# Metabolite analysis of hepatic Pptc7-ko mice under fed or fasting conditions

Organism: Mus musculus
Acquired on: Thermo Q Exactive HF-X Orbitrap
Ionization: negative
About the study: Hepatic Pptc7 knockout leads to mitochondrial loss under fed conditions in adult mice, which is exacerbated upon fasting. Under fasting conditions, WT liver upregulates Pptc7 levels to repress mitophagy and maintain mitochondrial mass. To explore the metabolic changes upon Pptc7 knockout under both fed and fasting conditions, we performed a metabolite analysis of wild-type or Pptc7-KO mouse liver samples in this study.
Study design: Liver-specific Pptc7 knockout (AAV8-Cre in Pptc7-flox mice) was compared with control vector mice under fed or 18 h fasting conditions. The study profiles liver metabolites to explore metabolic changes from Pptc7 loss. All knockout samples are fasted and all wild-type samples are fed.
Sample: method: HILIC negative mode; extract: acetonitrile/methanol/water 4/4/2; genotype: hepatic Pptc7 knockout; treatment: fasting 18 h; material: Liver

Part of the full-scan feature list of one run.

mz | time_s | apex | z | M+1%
123.9012 | 532 | 8.9e5 | - | -
140.9071 | 532 | 1.6e6 | - | -
141.1236 | 532 | 1.4e6 | - | -
146.8491 | 532 | 9.7e5 | - | -
147.0795 | 532 | 8.4e5 | - | -
85.0034 | 533 | 1.1e6 | - | -
160.0608 | 533 | 3.0e6 | 1 | 7
199.0373 | 533 | 1.6e6 | - | -
141.0471 | 534 | 8.2e5 | - | -
147.9622 | 535 | 8.6e5 | - | -
128.0345 | 535 | 2.2e6 | - | -
181.0712 | 535 | 9.8e5 | - | -
99.0078 | 535 | 7.6e5 | - | -
224.9619 | 539 | 1.4e6 | - | -
116.9716 | 539 | 1.1e6 | - | -
75.0078 | 540 | 1.4e6 | - | -
140.9076 | 541 | 1.7e6 | - | -
146.8496 | 541 | 9.6e5 | - | -
141.1266 | 541 | 8.0e5 | - | -
313.9311 | 541 | 2.1e6 | - | -
160.0608 | 541 | 2.0e6 | 1 | 8
219.0068 | 541 | 5.4e5 | - | -
202.0258 | 542 | 2.2e6 | - | -
201.0133 | 543 | 1.3e6 | - | -
198.0380 | 543 | 7.0e5 | - | -
456.9956 | 543 | 5.6e5 | - | -
85.0034 | 544 | 1.1e6 | - | -
135.9702 | 544 | 1.0e6 | - | -
220.9956 | 545 | 9.8e5 | - | -
99.0078 | 545 | 7.8e5 | - | -
174.9918 | 545 | 6.5e5 | - | -
299.0062 | 545 | 5.0e6 | 1 | 10
203.0227 | 545 | 2.8e6 | - | -
283.0287 | 545 | 2.4e6 | 1 | 18
374.9924 | 545 | 1.5e6 | - | -
381.0095 | 545 | 1.3e6 | - | -
359.0149 | 545 | 1.1e6 | - | -
365.0317 | 545 | 5.8e5 | - | -
218.0061 | 548 | 3.0e6 | - | -
146.0814 | 548 | 1.1e6 | 1 | 18
140.9844 | 548 | 8.0e5 | - | -
141.0470 | 549 | 7.9e5 | - | -
219.9773 | 549 | 6.3e5 | - | -
84.9502 | 549 | 1.4e6 | - | -
74.0237 | 550 | 1.2e6 | - | -
296.0988 | 551 | 1.1e6 | - | -
141.1234 | 552 | 1.2e6 | - | -
128.0345 | 552 | 2.1e6 | - | -
108.9956 | 552 | 1.4e6 | - | -
216.0358 | 553 | 1.8e6 | - | -
85.0034 | 553 | 1.2e6 | - | -
75.0078 | 553 | 2.5e6 | - | -
274.0610 | 553 | 2.4e6 | 1 | 8
140.9074 | 553 | 2.2e6 | - | -
255.0721 | 553 | 1.7e6 | 1 | 9
367.1051 | 553 | 1.5e6 | 1 | 18
187.1082 | 553 | 1.0e6 | - | -
99.0078 | 553 | 9.1e5 | - | -
212.0593 | 553 | 8.6e5 | - | -
214.0485 | 553 | 5.7e5 | - | -
198.0743 | 554 | 4.4e6 | 1 | 9
112.9848 | 554 | 2.2e6 | - | -
102.0551 | 554 | 1.5e6 | - | -
120.0374 | 554 | 1.3e6 | - | -
269.0879 | 554 | 1.2e6 | 1 | 10
258.0833 | 554 | 1.2e6 | 1 | 13
141.1267 | 554 | 8.3e5 | - | -
98.0238 | 555 | 1.3e6 | - | -
87.0078 | 555 | 1.1e6 | - | -
71.0128 | 555 | 4.5e6 | - | -
102.0187 | 555 | 2.1e6 | - | -
326.1093 | 555 | 1.4e6 | 1 | 12
85.0034 | 556 | 1.2e6 | - | -
231.0232 | 556 | 5.6e5 | - | -
152.9951 | 556 | 1.9e6 | - | -
165.0333 | 556 | 1.2e6 | - | -
131.0342 | 557 | 8.0e5 | - | -
222.1344 | 558 | 3.7e6 | 1 | 10
84.9502 | 558 | 1.6e6 | - | -
85.0285 | 558 | 1.2e6 | - | -
308.0988 | 558 | 1.0e6 | 1 | 15
218.0328 | 558 | 6.8e5 | 1 | 23
378.2417 | 558 | 5.7e5 | 1 | 20
143.0341 | 559 | 2.1e6 | - | -
240.0805 | 560 | 6.0e5 | - | -
131.0342 | 560 | 8.9e5 | - | -
101.0235 | 561 | 3.8e6 | - | -
161.0448 | 561 | 3.8e6 | 1 | 8
140.9847 | 561 | 8.2e5 | - | -
221.0664 | 561 | 2.0e6 | 1 | 7
146.0451 | 563 | 3.9e6 | 1 | 5
140.9072 | 563 | 1.8e6 | - | -
141.1235 | 563 | 1.7e6 | - | -
262.0697 | 563 | 1.6e6 | 1 | 13
120.0374 | 563 | 1.1e6 | - | -
360.1301 | 563 | 1.0e6 | 1 | 15
116.0245 | 564 | 1.8e6 | - | -
152.9951 | 564 | 1.0e6 | - | -
141.0479 | 564 | 6.2e5 | - | -
120.0374 | 565 | 1.2e6 | - | -
